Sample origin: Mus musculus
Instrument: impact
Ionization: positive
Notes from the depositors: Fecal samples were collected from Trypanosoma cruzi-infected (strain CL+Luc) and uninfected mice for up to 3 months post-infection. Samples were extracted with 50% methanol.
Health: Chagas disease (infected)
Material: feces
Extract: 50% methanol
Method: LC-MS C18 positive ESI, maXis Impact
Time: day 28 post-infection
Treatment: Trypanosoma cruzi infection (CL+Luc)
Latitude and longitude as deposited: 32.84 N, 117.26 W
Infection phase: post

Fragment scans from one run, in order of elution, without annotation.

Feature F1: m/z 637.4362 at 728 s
158.9686; I=6,
226.9541; I=10,
380.2483; I=9,
438.2942; I=10,
439.2879; I=7,
467.3132; I=14,
496.3333; I=6,
497.3360; I=7,
525.3581; I=8,
554.3765; I=7,
583.3929; I=6,
612.4118; I=8,
633.9286; I=14,
634.1796; I=18,
634.4289; I=23,
634.6777; I=11,
634.9330; I=6,
637.4355; I=100

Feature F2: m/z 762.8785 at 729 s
117.0949; I=10,
409.2701; I=13,
438.2935; I=17,
447.2978; I=12,
467.3131; I=15,
496.3353; I=13,
505.3369; I=12,
525.3552; I=16,
679.4633; I=10,
737.5052; I=13,
744.8492; I=22,
745.1855; I=23,
745.5174; I=13,
759.5267; I=77,
759.8604; I=100,
760.1940; I=72,
760.5297; I=36,
760.8630; I=16

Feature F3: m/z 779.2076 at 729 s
117.0956; I=5,
175.1372; I=8,
380.2485; I=5,
389.2556; I=5,
402.2622; I=6,
409.2706; I=5,
431.2851; I=6,
438.2892; I=6,
447.2936; I=5,
460.3047; I=7,
467.3121; I=8,
467.8115; I=4,
489.3250; I=7,
496.3333; I=7,
525.3582; I=5,
723.4885; I=4,
737.5095; I=6,
779.2076; I=100

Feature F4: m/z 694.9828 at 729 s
87.0499; I=18,
117.0953; I=45,
175.1379; I=21,
438.2884; I=19,
439.2791; I=21,
467.3102; I=19,
496.3310; I=18,
525.3566; I=18,
679.4642; I=19,
691.4739; I=33,
691.7267; I=46,
691.9779; I=39,
692.2167; I=28,
692.4682; I=95,
692.7178; I=85,
692.9676; I=100,
693.2169; I=42,
693.4703; I=28

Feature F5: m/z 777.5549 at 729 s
99.0850; I=45,
117.0956; I=53,
175.1369; I=55,
409.2728; I=46,
431.2832; I=45,
438.2931; I=53,
447.2964; I=49,
460.3076; I=56,
467.3116; I=48,
489.3246; I=53,
496.3294; I=42,
547.3643; I=39,
563.3810; I=38,
737.5053; I=51,
774.1957; I=56,
774.5338; I=100,
774.8699; I=55,
775.2073; I=40

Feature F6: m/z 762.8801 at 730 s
117.0951; I=16,
380.2494; I=14,
409.2710; I=19,
438.2932; I=17,
447.2953; I=16,
467.3116; I=21,
496.3323; I=19,
505.3378; I=17,
525.3580; I=16,
621.4203; I=15,
679.4632; I=16,
737.5066; I=17,
744.8480; I=21,
745.1846; I=21,
759.5241; I=73,
759.8606; I=100,
760.1939; I=80,
760.5297; I=36

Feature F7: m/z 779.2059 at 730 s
117.0953; I=6,
175.1377; I=7,
373.2418; I=4,
380.2513; I=5,
402.2627; I=6,
409.2719; I=6,
431.2827; I=5,
438.2911; I=6,
447.2945; I=5,
460.3062; I=6,
460.8050; I=4,
467.3124; I=5,
489.3240; I=6,
496.3310; I=5,
518.3482; I=4,
525.3565; I=4,
621.4238; I=5,
779.2061; I=100

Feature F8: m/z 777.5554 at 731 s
117.0957; I=100,
175.1366; I=64,
186.1288; I=63,
409.2700; I=73,
431.2834; I=68,
438.2929; I=83,
447.2963; I=65,
467.3107; I=75,
467.8130; I=58,
489.3252; I=65,
525.3544; I=78,
547.3675; I=56,
621.4235; I=65,
679.4612; I=61,
737.5104; I=57,
774.1977; I=65,
774.5366; I=77,
774.8713; I=75

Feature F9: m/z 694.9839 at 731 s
117.0949; I=34,
157.1268; I=28,
403.2570; I=26,
438.2838; I=21,
447.2964; I=21,
505.3296; I=23,
555.3704; I=32,
679.4524; I=20,
681.4591; I=27,
691.4850; I=39,
691.7216; I=40,
691.9780; I=71,
692.4669; I=83,
692.7242; I=78,
692.9706; I=100,
693.2171; I=53,
693.4685; I=32,
694.9760; I=23

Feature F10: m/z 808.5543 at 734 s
99.0843; I=9,
157.1265; I=5,
175.1385; I=8,
371.2424; I=6,
409.2661; I=6,
447.2957; I=8,
467.3095; I=5,
467.8089; I=5,
489.3268; I=5,
505.3305; I=6,
525.3546; I=7,
533.3525; I=9,
540.3635; I=7,
554.3712; I=6,
562.3691; I=5,
737.5094; I=5,
795.5517; I=5,
808.5574; I=100

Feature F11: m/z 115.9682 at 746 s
57.9405; I=8,
59.9349; I=5,
72.9421; I=100,
74.9425; I=11,
76.9384; I=5,
90.9523; I=72,
91.9475; I=6,
92.9523; I=18,
100.9486; I=17,
108.9622; I=20,
110.9624; I=6
